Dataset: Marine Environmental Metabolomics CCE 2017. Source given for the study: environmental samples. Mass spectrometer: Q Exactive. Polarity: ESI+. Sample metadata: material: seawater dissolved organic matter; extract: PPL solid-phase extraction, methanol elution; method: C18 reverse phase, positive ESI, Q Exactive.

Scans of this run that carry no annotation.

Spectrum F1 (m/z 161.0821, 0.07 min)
161.0825/100
136.0506/6
134.0712/19
121.0635/27
120.0557/91
119.0606/23
111.0554/11
108.0557/7
107.0604/5
105.0449/4
96.0445/27
95.0604/18
94.0527/5
93.0448/64
92.0494/9
79.0294/13

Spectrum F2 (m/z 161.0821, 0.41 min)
161.0825/100
136.0508/4
134.0713/16
121.0635/24
120.0558/94
119.0605/25
119.0340/5
111.0555/12
108.0560/6
107.0605/8
105.0701/4
96.0444/25
95.0604/19
94.0402/4
93.0448/57
92.0497/13
80.0498/5
79.0293/11

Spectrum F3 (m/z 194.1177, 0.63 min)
194.1177/100
176.1070/2
135.0441/44
107.0492/3

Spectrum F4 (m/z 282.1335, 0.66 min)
282.1339/100
264.1646/3
264.1234/2
246.1314/3
240.1230/6
236.1283/28
224.0920/14
222.1473/2
222.1122/3
218.1172/2
206.0814/2
194.1177/11
191.1067/6
190.1230/2
178.0864/15
176.1071/2
172.0606/1
164.0706/1
163.1119/1
160.0755/3
151.0755/9
149.0962/8
134.0967/1
132.0808/3
131.0857/1
126.0548/1
119.0856/1
111.0806/2
107.0855/2
105.0700/3
94.0652/2
93.0700/1
80.0495/2

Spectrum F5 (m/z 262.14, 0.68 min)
262.1440/100
244.1702/1
244.1321/3
244.0974/1
218.1179/1
216.1368/1
216.1017/2
202.1236/1
200.1434/1
198.1282/1
188.1072/1

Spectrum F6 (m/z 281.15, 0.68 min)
281.1506/100
263.1390/19
263.1034/5
245.1286/18
245.0912/1
237.1237/1
219.1129/1
217.0988/1
207.1131/1
193.1338/2
165.1023/1
163.0866/1

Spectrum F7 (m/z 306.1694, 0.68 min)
306.1701/100
289.1184/1
288.1620/2
288.1261/2
262.1818/2
260.1287/1
246.1502/1
244.1354/1
206.1192/1

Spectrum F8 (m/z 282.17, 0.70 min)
282.1699/100
264.1592/2
264.1229/4
264.0866/2
246.1324/2
240.1229/7
236.1283/33
224.0920/16
222.1129/4
218.1174/4
206.0819/2
194.1177/12
191.1063/6
178.0865/17
176.1075/2
172.0609/1
160.0754/3
151.0755/11
149.0963/10
134.0965/1
132.0811/2
131.0858/2
126.0552/1
121.1012/2
111.0806/2
107.0860/2
105.0700/3
94.0651/1
80.0499/2

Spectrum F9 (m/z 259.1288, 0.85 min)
259.1286/100
244.1053/23
241.1183/2
223.1080/5
213.0873/8
212.0794/4
199.1079/1
185.0925/3
184.0843/13
170.0812/2
86.0965/1
84.0809/1

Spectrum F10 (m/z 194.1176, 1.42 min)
194.1177/100
176.1071/3
176.0709/2
170.9732/4
142.9784/3
141.9705/2
135.0441/45
107.0492/3

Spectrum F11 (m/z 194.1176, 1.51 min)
194.1176/100
176.1068/3
170.9736/3
135.0442/41
107.0493/3

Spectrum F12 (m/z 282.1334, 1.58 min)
282.1343/100
271.0515/1
264.1605/4
264.1244/7
264.0868/7
246.0749/2
240.1241/6
236.1281/27
236.0921/2
224.0920/14
222.1482/1
222.1123/4
218.1177/2
218.0818/2
194.1177/10
192.0650/2
191.1072/5
180.1031/2
178.0860/15
172.0605/2
160.0756/4
159.0807/2
151.0756/7
150.0915/1
149.0962/7
134.0962/1
133.0655/2
132.0807/2
131.0855/2
126.0550/1
122.0600/1
120.0801/1
119.0857/2
107.0854/1
105.0702/1
80.0496/2

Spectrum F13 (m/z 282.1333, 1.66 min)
282.1342/100
264.1248/5
264.0862/2
246.1327/1
240.1227/6
236.1282/30
224.0926/12
222.1133/4
218.1188/3
194.1178/11
191.1063/5
190.1230/1
178.0865/15
176.1077/3
164.0705/1
160.0764/3
151.0756/8
149.0963/9
134.0965/2
132.0808/2
131.0856/1
107.0856/4
105.0701/3

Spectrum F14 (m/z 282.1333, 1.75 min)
282.1341/100
265.1187/2
264.1614/2
264.1221/5
264.0877/3
246.1331/1
240.1232/6
236.1285/29
236.0921/2
224.0923/14
222.1133/4
218.1185/3
218.0797/1
194.1177/12
191.1069/6
178.0864/14
176.1077/2
170.0813/1
160.0758/3
151.0757/8
149.0966/9
132.0811/3
131.0860/1
111.0806/3
107.0858/3
105.0701/3

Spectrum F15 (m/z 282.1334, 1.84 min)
282.1339/100
264.1598/2
264.1204/4
264.0858/3
246.1319/1
240.1229/5
236.1284/29
224.0921/14
222.1130/3
218.1180/3
206.0822/1
194.1180/11
191.1069/6
178.0865/15
176.1069/2
172.0606/1
170.0815/1
163.1122/1
160.0757/3
151.0756/9
150.0916/2
149.0964/10
134.0966/1
133.0650/1
132.0808/3
131.0857/2
126.0552/1
121.1014/1
111.0803/1
109.0648/1
107.0857/2
105.0700/2
94.0653/2
80.0498/2

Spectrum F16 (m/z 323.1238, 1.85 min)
323.1243/100
306.0960/3
305.1481/10
305.1131/39
305.0769/5
288.0861/3
287.1324/2
287.1007/10
279.1345/3
278.1016/6
277.1462/2
277.1180/13
261.1237/11
261.0883/2
260.0916/6
259.1050/7
234.1124/3
233.1297/3
231.1019/2
218.0819/3
213.0909/6
203.1064/3
203.0709/2
189.0900/2
188.1077/3
175.1117/2
171.0804/2
159.0809/3
148.0763/2
147.1171/2
147.0809/3
145.1018/3
131.0860/2
123.0801/2
122.0606/3
119.0858/2

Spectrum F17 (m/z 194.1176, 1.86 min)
194.1178/100
176.1069/3
176.0707/2
170.9732/3
166.0861/2
147.1171/3
135.0443/43
107.0492/3

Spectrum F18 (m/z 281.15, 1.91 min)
281.1504/100
264.1231/1
264.0865/3
263.1392/23
263.1028/7
263.0669/2
245.1291/22
236.0924/2
235.1078/3
221.0928/2
219.1135/2
218.0813/2
217.1208/1
208.0964/1
192.1026/2
189.0904/1
175.0753/1
161.0964/2
145.1017/2
136.0758/3
133.1016/1
123.0796/5
105.0701/1

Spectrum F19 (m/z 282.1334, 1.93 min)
282.1337/100
264.1211/2
240.1231/7
236.1284/31
224.0921/14
222.1127/4
218.1181/3
206.0813/2
194.1177/12
191.1068/6
190.1224/1
178.0865/16
176.1073/2
172.0607/1
160.0759/4
151.0756/9
149.0963/9
133.0649/2
132.0809/3
131.0858/2
111.0805/2
107.0856/2
105.0700/3
94.0653/2
93.0701/2
80.0497/2

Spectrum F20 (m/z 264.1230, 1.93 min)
264.1235/100
246.1506/1
246.1120/11
246.0750/1
236.1282/1
228.1015/1
222.1135/2
220.1337/1
219.1135/1
218.1173/3
218.0829/1
204.1021/1
202.1232/1
200.1076/1
196.0959/1
192.1017/1
190.0855/1
187.0991/1
172.0761/1
160.1124/3
150.1280/1

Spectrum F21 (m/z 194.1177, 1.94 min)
194.1178/100
176.1070/5
170.9741/2
166.0864/3
148.1125/2
147.1170/6
135.0442/42
107.0493/3

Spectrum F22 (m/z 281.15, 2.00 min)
281.1497/100
264.1228/1
264.0865/1
263.1388/21
263.1027/5
245.1289/23
235.1074/2
219.1131/1
218.0818/1
217.1225/1
207.1136/2
192.1013/2
189.1025/2
182.0809/1
175.1117/1
175.0751/1
147.0806/1
136.0759/5
119.0857/2
105.0699/1

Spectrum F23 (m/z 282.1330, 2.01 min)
282.1339/100
264.1607/1
264.1239/2
264.0846/2
246.1332/2
240.1228/5
236.1284/29
236.0912/1
224.0921/14
222.1130/4
218.1180/3
206.0819/2
194.1179/10
191.1067/7
190.1234/2
178.0866/14
176.1072/2
163.1119/1
160.0761/3
152.0708/1
151.0756/10
149.0964/10
132.0811/3
131.0859/2
111.0807/1
107.0856/3
105.0700/3
94.0655/2
93.0701/1
80.0497/2

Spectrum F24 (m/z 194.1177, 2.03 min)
194.1178/100
176.1072/8
176.0706/3
166.0861/2
148.1117/2
147.1170/9
135.0442/42
107.0494/3

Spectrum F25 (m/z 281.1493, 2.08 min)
281.1496/100
264.1231/2
263.1388/23
263.1034/4
245.1290/26
235.1081/1
218.0811/1
207.1133/1

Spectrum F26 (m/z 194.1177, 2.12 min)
194.1178/100
176.1072/10
176.0710/3
170.9736/2
148.1120/3
135.0442/41
107.0491/2

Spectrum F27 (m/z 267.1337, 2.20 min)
267.1345/100
250.1044/6
249.1243/31
249.0872/8
231.1152/7
223.1447/4
222.1130/5
222.0760/2
221.1293/6
221.0954/2
208.0969/2
206.1185/2
205.1346/3
204.1029/2
203.1202/2
203.0698/4
193.0860/3
189.0905/2
179.0820/4
178.0861/2
177.0901/2
175.1125/3
175.0759/4
165.0905/2
162.0912/2
161.0964/4
161.0599/2
147.0808/5
138.0918/2
133.1010/3
124.0761/4
123.0807/2
121.1012/2
119.0856/4
107.0855/2
105.0699/4

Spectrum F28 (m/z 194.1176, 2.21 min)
194.1179/100
176.1071/14
176.0702/3
166.0865/2
148.1118/3
135.0442/46
107.0493/3

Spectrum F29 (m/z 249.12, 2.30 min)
232.0977/5
231.1496/100
231.1130/76
231.0803/7
231.0402/6
221.1301/9
214.1234/8
205.1344/9
204.1232/6
204.1022/6
203.1198/18
203.0815/5
188.1442/4
175.0757/4
131.0856/5

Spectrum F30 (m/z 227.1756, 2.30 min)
227.1758/100
209.1651/22
115.0754/1
114.0915/14
113.1074/4
97.0650/1
96.0809/21
79.0545/2

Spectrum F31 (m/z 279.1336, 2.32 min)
279.1350/100
262.1075/3
261.1560/1
261.1235/18
261.0867/5
247.1075/3
244.0973/2
243.1113/1
235.1439/5
235.1084/2
234.1129/2
233.1326/4
233.0915/2
219.1132/2
218.1182/1
217.1335/3
216.1026/3
215.1214/1
191.1070/1
187.1122/2
187.0749/2
175.0754/1
173.0958/1
163.0866/2
161.0960/2
159.1171/1
159.0809/3
147.1171/1
147.0800/2
145.1014/1
143.0860/1
135.0804/1
133.1011/1
131.0854/1
124.0761/3
119.0858/1

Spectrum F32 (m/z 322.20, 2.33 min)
322.2015/100
305.1136/2
304.1926/1
304.1575/2
304.1212/4
304.0827/2
286.1087/2
277.1188/1
276.1294/1
276.0894/1
259.1069/1
258.1145/1
258.0774/1
208.0475/1
192.1754/3
140.1074/1
123.1042/3

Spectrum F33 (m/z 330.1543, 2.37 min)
312.1441/100
312.1080/23
295.0806/5
294.1337/52
294.0987/12
276.1238/19
266.1390/83
266.1051/11
248.1284/78
230.1189/16
220.1337/23
217.1192/9
206.0819/4
203.1066/9
202.1230/33
200.0919/20
190.1240/4
185.0965/5
175.1125/11
174.1282/10
152.0710/14
148.0607/31
147.0807/13
130.0502/11
126.0553/4
121.1018/5
119.0858/24
116.0705/5
108.0809/9
107.0856/5
102.0550/11
95.0855/5
93.0703/10
91.0544/5
86.0966/6
84.0446/10

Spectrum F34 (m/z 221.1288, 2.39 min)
221.1288/100
203.1185/24
203.0845/4
203.0455/5
193.1343/7
193.0980/2
193.0613/4
177.1023/2
177.0659/2
176.1069/2
175.1237/7
175.1109/2
175.0880/2
175.0750/2
175.0504/2
161.0962/2
147.0805/2
146.0843/3
105.0697/2
95.0491/1

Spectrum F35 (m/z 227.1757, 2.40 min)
227.1759/100
209.1652/24
115.0756/1
114.0915/14
113.1075/4
96.0809/21
79.0545/2

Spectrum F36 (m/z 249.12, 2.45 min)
231.1496/100
231.1131/15
231.0829/5
214.1230/8
203.1202/6
188.1440/4

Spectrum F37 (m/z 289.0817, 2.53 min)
289.0830/100
271.0714/98
227.0820/19
184.0757/10
155.1182/21

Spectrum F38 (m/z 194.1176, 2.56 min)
194.1181/100
181.0736/4
176.1068/5
176.0703/5
162.0915/6
136.0761/2
135.0442/41
134.0968/2
107.0492/2

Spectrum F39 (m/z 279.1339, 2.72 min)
279.1370/100
262.1065/6
261.1602/2
261.1236/22
261.0874/5
247.1083/4
244.0976/1
243.1124/3
235.1459/4
234.1132/4
233.1325/5
233.0811/3
217.1341/2
216.1028/4
215.1063/2
205.0849/1
190.1233/2
188.1075/2
187.1122/2
187.0751/2
173.0962/3
165.1142/5
163.0872/4
163.0752/2
162.0911/1
161.0962/1
159.0808/3
145.1017/3
143.0853/2
137.0964/2
133.1013/2
131.0856/2
124.0758/3
122.0715/5
119.0857/2
110.0602/3

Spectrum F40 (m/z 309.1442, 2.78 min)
309.1445/100
292.1183/10
292.0822/4
291.1334/34
291.0963/10
274.1079/5
273.1228/11
265.1547/4
264.1235/4
263.1380/6
263.0966/5
249.1220/4
247.1454/6
246.1130/7
245.1277/5
245.0823/4
231.0992/5
220.0974/4
217.0849/6
204.1024/4
203.1065/5
202.0865/4
190.0868/4
189.0912/4
175.1120/4
175.0754/4
173.0958/4
159.1172/4
159.0805/4
157.1014/4
148.0759/3
145.1015/5
133.1014/4
131.0858/3
124.0760/6
119.0858/4
